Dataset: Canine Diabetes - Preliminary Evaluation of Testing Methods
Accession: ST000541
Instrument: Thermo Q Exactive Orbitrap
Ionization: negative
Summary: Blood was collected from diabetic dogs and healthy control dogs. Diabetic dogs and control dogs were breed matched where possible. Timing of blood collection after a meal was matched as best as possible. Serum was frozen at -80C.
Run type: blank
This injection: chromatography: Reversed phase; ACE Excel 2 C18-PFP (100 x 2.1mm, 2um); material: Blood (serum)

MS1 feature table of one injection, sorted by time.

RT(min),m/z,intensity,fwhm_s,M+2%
0.62,336.9408,1.0e5,2,-
0.62,394.8910,9.6e4,2,-
0.62,716.8424,9.1e4,2,-
0.62,852.8149,8.1e4,1,-
0.62,244.9287,7.0e4,2,-
0.62,576.8586,4.3e4,1,-
0.62,326.9504,3.7e4,1,-
0.62,362.9197,3.5e4,1,-
0.62,167.9913,3.5e4,2,-
0.62,584.8654,3.3e5,2,-
0.62,652.8546,3.2e5,2,-
0.62,856.8223,2.6e5,2,-
0.62,402.9112,2.5e5,2,-
0.62,446.8751,2.3e5,2,-
0.62,718.8582,2.2e5,1,-
0.62,116.9344,1.8e5,1,-
0.62,786.8430,1.7e5,2,-
0.62,468.8834,1.5e5,2,-
0.62,854.8250,1.2e5,2,-
0.62,378.8884,1.2e5,2,-
0.62,490.8655,1.2e5,2,-
0.62,784.8295,1.1e5,1,-
0.62,760.8517,9.8e4,2,-
0.62,558.8834,9.3e4,2,-
0.62,651.8641,9.2e4,1,-
0.62,922.8110,9.1e4,2,-
0.62,155.9914,9.0e4,2,-
0.62,618.8633,8.3e4,1,-
0.62,752.8335,7.6e4,1,-
0.62,717.8370,7.0e4,1,-
0.62,920.8068,6.4e4,1,-
0.62,205.8671,6.2e4,1,-
0.62,402.8851,6.1e4,1,-
0.62,356.9058,6.1e4,2,-
0.62,203.8690,5.8e4,1,-
0.62,549.8652,5.7e4,1,-
0.62,430.9286,4.8e4,1,-
0.62,470.9248,4.4e4,1,-
0.62,604.8847,4.2e4,2,-
0.62,481.8764,3.9e4,2,-
0.62,566.9034,3.3e4,2,-
0.63,720.8439,2.9e5,2,-
0.63,788.8329,2.3e5,2,-
0.63,789.8469,2.2e5,2,-
0.63,721.8584,2.0e5,2,-
0.63,514.8609,1.6e5,2,-
0.63,292.9507,1.5e5,2,-
0.63,688.8634,1.4e5,2,-
0.63,924.8080,1.3e5,2,-
0.63,619.8686,1.3e5,2,-
0.63,692.8403,1.0e5,2,-
0.63,551.8801,9.7e4,2,-
0.63,445.8685,7.9e4,2,-
0.63,822.8321,7.7e4,1,-
0.63,602.8421,6.9e4,2,-
0.63,211.9811,6.6e4,2,-
0.63,716.8082,6.2e4,1,-
0.63,616.8472,5.5e4,2,-
0.63,583.8583,5.4e4,1,-
0.63,824.3438,4.8e4,2,-
0.63,804.8130,4.4e4,1,-
0.63,621.3775,4.2e4,2,-
0.63,848.7849,3.9e4,1,-
0.63,482.8846,3.6e4,1,-
0.63,630.8863,3.4e4,2,-
0.63,401.9259,3.2e4,2,-
0.63,687.8646,1.7e5,2,-
0.63,823.8415,1.6e5,2,-
0.63,925.8204,1.4e5,2,-
0.63,140.9806,7.9e4,3,-
0.63,670.8561,6.8e4,2,-
0.63,790.3495,6.2e4,2,-
0.63,892.3327,4.0e4,1,-
0.63,195.9863,3.7e4,1,-
0.63,274.9397,3.2e4,2,-
0.63,857.8353,1.8e5,2,-
0.63,621.8838,1.7e5,2,-
0.63,756.8520,1.5e5,2,-
0.63,83.0246,1.3e5,2,-
0.63,891.8299,1.2e5,2,-
0.63,199.9812,5.9e4,2,-
0.63,688.3625,4.9e4,1,-
0.63,142.9961,4.8e4,2,-
0.63,624.8240,4.4e4,2,-
0.63,711.8705,3.7e4,1,-
0.63,455.9309,3.7e4,1,-
0.63,692.3838,3.6e4,1,-
0.64,926.8197,3.1e5,2,-
0.64,620.8752,1.8e5,2,-
0.64,959.8153,1.2e5,2,101
0.64,585.8729,1.2e5,2,-
0.64,997.3235,1.0e5,1,-
0.64,690.3721,8.9e4,1,-
0.64,383.9239,8.6e4,2,-
0.64,552.8877,6.7e4,2,-
0.64,553.8960,5.8e4,2,-
0.64,926.3268,5.1e4,1,-
0.64,319.9555,4.4e4,1,-
0.64,479.8625,3.9e4,2,-
0.64,151.9965,3.8e4,2,-
